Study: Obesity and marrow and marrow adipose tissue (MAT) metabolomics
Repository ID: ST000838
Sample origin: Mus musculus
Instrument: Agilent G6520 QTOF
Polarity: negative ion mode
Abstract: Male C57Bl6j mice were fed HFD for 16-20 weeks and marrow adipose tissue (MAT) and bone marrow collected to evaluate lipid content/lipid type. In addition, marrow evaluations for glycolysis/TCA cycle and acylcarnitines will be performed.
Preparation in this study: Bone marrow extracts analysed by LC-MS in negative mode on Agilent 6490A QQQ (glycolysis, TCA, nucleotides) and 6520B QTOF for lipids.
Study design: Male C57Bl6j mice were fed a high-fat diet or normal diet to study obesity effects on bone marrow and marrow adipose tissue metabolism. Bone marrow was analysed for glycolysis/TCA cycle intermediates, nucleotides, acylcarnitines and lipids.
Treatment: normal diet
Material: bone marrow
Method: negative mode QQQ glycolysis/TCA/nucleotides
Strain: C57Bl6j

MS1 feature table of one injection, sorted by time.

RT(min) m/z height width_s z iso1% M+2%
10.80 298.843 2.2e3 93 - - -
10.81 200.891 4.1e3 105 - - -
10.81 844.645 1.0e3 52 - - -
10.83 422.774 2.3e3 84 - - -
10.83 247.039 2.0e3 20 - - -
10.83 894.632 1.1e3 17 - - -
10.83 776.725 1.1e3 7 - - -
10.85 468.784 3.4e3 80 - - -
10.85 740.670 1.5e3 55 - - -
10.85 472.769 1.2e3 29 - - -
10.85 826.676 1.1e3 29 - - -
10.86 122.968 4.9e3 102 - - -
10.86 402.812 3.1e3 82 - - -
10.86 207.071 2.8e3 420 - - -
10.86 576.744 2.7e3 65 - - -
10.86 722.705 1.6e3 62 - - -
10.86 392.935 1.2e3 8 - - -
10.86 778.694 1.1e3 14 - - -
10.88 530.735 1.4e3 38 - - -
10.88 464.766 1.3e3 82 - - -
10.90 824.726 1.0e3 16 - - -
10.91 558.783 1.5e3 9 - - -
10.91 836.671 1.2e3 24 - - -
10.95 566.759 1.4e3 20 - - -
10.95 268.926 1.3e3 51 - - -
10.96 518.776 2.1e3 43 - - -
10.96 634.704 1.8e3 48 - - -
10.98 776.719 1.1e3 21 - - -
11.01 406.806 1.1e3 77 - - -
11.01 450.888 1.1e3 16 - - -
11.03 414.762 1.1e3 28 - - -
11.03 472.761 1.1e3 17 - - -
11.06 240.884 4.0e3 84 - - -
11.09 288.891 1.9e3 24 - - -
11.09 558.779 1.2e3 29 - - -
11.11 314.813 1.6e3 92 - - -
11.11 530.731 1.4e3 18 - - -
11.13 283.070 2.5e3 22 - - -
11.13 426.853 1.3e3 9 - - -
11.13 366.813 1.2e3 61 - - -
11.14 296.847 2.4e3 87 - - -
11.16 250.837 2.1e3 66 - - -
11.19 247.041 2.3e3 23 - - -
11.19 460.774 1.8e3 21 - - -
11.19 530.736 1.3e3 16 - - -
11.19 176.046 1.1e3 85 - - -
11.21 260.847 2.1e3 92 - - -
11.23 723.502 1.6e3 21 1 53 -
11.24 362.818 3.3e3 87 - - -
11.24 354.860 1.9e3 11 - - -
11.24 622.758 1.4e3 21 - - -
11.24 719.470 1.1e3 14 - - -
11.26 586.704 1.7e3 11 - - -
11.26 154.947 1.3e3 17 - - -
11.26 416.757 1.0e3 11 - - -
11.29 324.096 1.9e3 19 - - -
11.29 566.749 1.2e3 10 - - -
11.29 198.961 1.1e3 8 - - -
11.29 472.767 1.1e3 11 - - -
11.31 286.970 1.6e3 35 - - -
11.31 682.715 1.1e3 12 - - -
11.34 288.893 1.4e3 30 - - -
11.36 316.809 1.8e3 99 - - -
11.38 586.698 1.6e3 11 - - -
11.38 168.992 1.1e3 35 - - -
11.43 697.484 2.6e3 13 - - -
11.43 699.499 1.8e3 16 1 45 27
11.43 271.004 1.3e3 6 - - -
11.43 368.894 1.3e3 18 - - -
11.43 426.842 1.2e3 5 - - -
11.46 328.980 1.1e3 15 - - -
11.46 354.857 1.0e3 10 - - -
11.48 698.488 1.1e3 16 - - -
11.49 695.469 2.0e3 15 1 42 -
11.53 674.487 1.4e3 14 1 37 -
11.53 586.704 1.1e3 12 - - -
11.54 673.235 1.6e3 22 - - -
11.58 673.483 3.1e3 14 - - -
11.58 404.814 1.4e3 22 - - -
11.58 306.921 1.4e3 11 - - -
11.58 346.854 1.4e3 12 - - -
11.58 392.862 1.2e3 25 - - -
11.59 671.470 4.7e3 12 1 39 -
11.59 462.774 1.3e3 14 - - -
11.61 226.978 2.8e3 24 - - -
11.61 169.024 1.4e3 8 - - -
11.61 412.822 1.4e3 12 - - -
11.62 271.007 2.7e3 20 - - -
11.62 304.924 2.3e3 25 - - -
11.62 228.995 1.5e3 26 - - -
11.64 669.453 1.4e3 12 1 43 -
11.64 268.939 1.4e3 26 - - -
11.64 284.934 1.3e3 17 - - -
11.64 306.919 1.2e3 13 - - -
11.64 526.750 1.1e3 23 - - -
11.66 357.034 3.8e3 16 1 18 -
11.66 960.029 1.7e3 12 - - -
11.66 250.988 1.6e3 13 - - -
11.67 959.528 3.5e3 13 1 26 -
11.67 250.992 1.4e3 11 - - -
11.69 572.118 2.7e3 22 1 28 -
11.69 247.042 2.6e3 48 - - -
11.69 969.513 1.1e3 13 2 86 -
11.71 987.501 1.5e3 12 2 95 -
11.71 164.991 1.2e3 10 - - -
11.74 957.516 4.3e3 10 2 96 -
11.74 645.452 1.6e3 17 1 47 -
11.74 249.976 1.6e3 36 - - -
11.79 453.109 1.6e3 40 - - -
11.82 227.103 1.1e3 30 - - -
11.86 360.826 1.2e3 21 - - -
11.87 205.054 1.2e3 22 - - -
11.91 204.914 2.5e3 28 - - -
11.91 302.867 1.5e3 20 - - -
11.91 378.795 1.1e3 22 - - -
11.92 320.833 1.7e3 27 - - -
11.92 254.861 1.3e3 21 - - -
11.92 314.818 1.2e3 13 - - -
11.94 203.058 3.3e3 24 - - -
11.94 436.080 1.3e3 29 - - -
11.96 262.873 2.2e3 22 - - -
11.96 262.938 1.4e3 9 - - -
11.96 108.902 1.3e3 14 - - -
11.96 455.089 1.1e3 23 - - -
11.96 368.838 1.1e3 32 - - -
11.97 172.959 2.4e3 108 - - -
11.97 272.825 1.3e3 10 - - -
11.97 360.831 1.2e3 14 - - -
11.99 274.824 1.4e3 26 - - -
11.99 232.925 1.3e3 28 - - -
12.02 214.868 1.1e3 27 - - -
12.06 271.928 2.4e3 12 - - -
12.06 285.906 2.3e3 5 - - -
12.06 249.972 1.6e3 29 - - -
12.06 343.865 1.2e3 9 - - -
12.06 375.898 1.1e3 9 - - -
12.06 333.910 1.0e3 19 - - -
12.07 269.932 4.2e3 10 - - -
12.07 213.969 3.9e3 21 - - -
12.07 446.933 1.8e3 8 - - -
12.07 275.952 1.2e3 20 - - -
12.07 345.863 1.2e3 12 - - -
12.07 327.894 1.2e3 15 - - -
12.07 329.888 1.1e3 11 - - -
12.07 317.937 1.1e3 10 - - -
12.09 388.974 3.9e3 13 1 14 -
12.09 287.903 1.9e3 9 - - -
12.09 406.947 1.7e3 16 - - -
12.09 464.905 1.6e3 10 - - -
12.09 446.937 1.6e3 10 - - -
12.09 247.949 1.1e3 17 - - -
12.11 194.006 3.0e3 19 - - -
12.11 462.912 2.5e3 10 - - -
12.11 229.943 2.1e3 24 - - -
12.11 259.978 1.8e3 19 - - -
12.11 597.930 1.7e3 5 - - -
12.11 565.976 1.4e3 7 - - -
12.11 478.901 1.3e3 11 - - -
12.11 267.944 1.1e3 7 - - -
12.12 404.951 4.3e3 16 - - -
12.12 581.956 2.1e3 11 - - -
12.12 583.950 1.3e3 7 - - -
12.14 191.987 5.0e3 21 - - -
12.14 236.016 5.0e3 19 - - -
12.14 227.947 4.4e3 9 - - -
12.14 214.033 2.6e3 18 - - -
12.14 332.019 1.9e3 13 - - -
12.14 134.896 1.1e3 32 - - -
12.16 402.989 2.1e3 20 - - -
12.16 700.998 2.0e3 14 - - -
12.16 657.029 2.0e3 13 - - -
12.16 663.035 1.7e3 14 1 25 -
12.16 559.973 1.4e3 14 - - -
12.16 774.938 1.3e3 5 - - -
12.16 685.023 1.1e3 10 - - -
12.16 871.993 1.1e3 12 - - -
12.17 251.987 3.2e3 18 - - -
12.17 508.020 3.1e3 13 - - -
12.17 522.033 3.1e3 14 - - -
12.17 716.974 1.8e3 15 1 23 -
12.17 663.040 1.6e3 14 - - -
12.17 732.956 1.3e3 10 - - -
12.17 699.031 1.2e3 8 - - -
12.19 523.995 3.6e3 15 1 28 -
12.19 548.106 2.3e3 19 1 33 -
12.19 677.053 1.8e3 12 - - -
12.19 856.014 1.2e3 11 - - -
12.19 641.054 1.2e3 13 - - -
12.19 772.970 1.1e3 13 - - -
12.21 305.024 2.6e3 18 - - -
12.21 679.013 2.5e3 13 1 23 16
12.21 715.008 2.1e3 16 1 30 -
12.21 673.007 1.7e3 13 1 37 -
12.21 671.045 1.4e3 13 - - -
12.21 893.971 1.3e3 11 - - -
12.21 267.956 1.1e3 9 - - -
12.21 788.947 1.1e3 11 - - -
12.22 71.014 3.7e3 16 - - -
12.22 693.027 2.9e3 12 1 26 -
12.22 730.984 2.7e3 14 - - -
